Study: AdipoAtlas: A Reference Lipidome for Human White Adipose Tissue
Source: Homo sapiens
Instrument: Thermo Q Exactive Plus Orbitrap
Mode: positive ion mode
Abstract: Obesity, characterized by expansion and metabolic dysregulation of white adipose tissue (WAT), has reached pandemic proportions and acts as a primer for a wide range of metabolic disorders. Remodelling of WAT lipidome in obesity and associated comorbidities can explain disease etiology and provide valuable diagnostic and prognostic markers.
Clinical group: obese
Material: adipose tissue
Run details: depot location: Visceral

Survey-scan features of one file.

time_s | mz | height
96 | 151.075 | 2.1e5
97 | 744.510 | 6.2e5
97 | 480.335 | 6.2e5
97 | 548.873 | 3.3e5
97 | 477.322 | 2.8e5
97 | 214.001 | 2.3e5
98 | 350.196 | 6.4e5
98 | 599.503 | 4.1e5
98 | 786.564 | 4.0e5
98 | 491.374 | 3.6e5
98 | 760.548 | 3.5e5
98 | 505.891 | 3.1e5
98 | 788.580 | 3.1e5
98 | 255.027 | 2.2e5
99 | 627.534 | 1.9e6
99 | 357.347 | 9.3e5
99 | 626.437 | 4.4e5
99 | 480.837 | 3.7e5
99 | 577.519 | 3.0e5
99 | 245.095 | 1.5e6
99 | 562.387 | 3.1e5
100 | 353.232 | 6.9e5
100 | 745.011 | 4.5e5
100 | 794.554 | 3.4e5
100 | 430.961 | 2.6e5
100 | 251.150 | 1.3e6
100 | 548.372 | 5.6e5
100 | 270.217 | 5.6e5
100 | 453.209 | 5.3e5
100 | 415.253 | 4.9e5
100 | 603.534 | 4.3e5
100 | 888.567 | 3.8e5
100 | 473.327 | 2.7e5
100 | 181.097 | 2.6e5
100 | 909.546 | 2.6e5
100 | 626.938 | 2.6e5
100 | 601.519 | 2.4e5
100 | 570.547 | 2.3e5
101 | 534.356 | 1.6e6
101 | 437.236 | 1.6e6
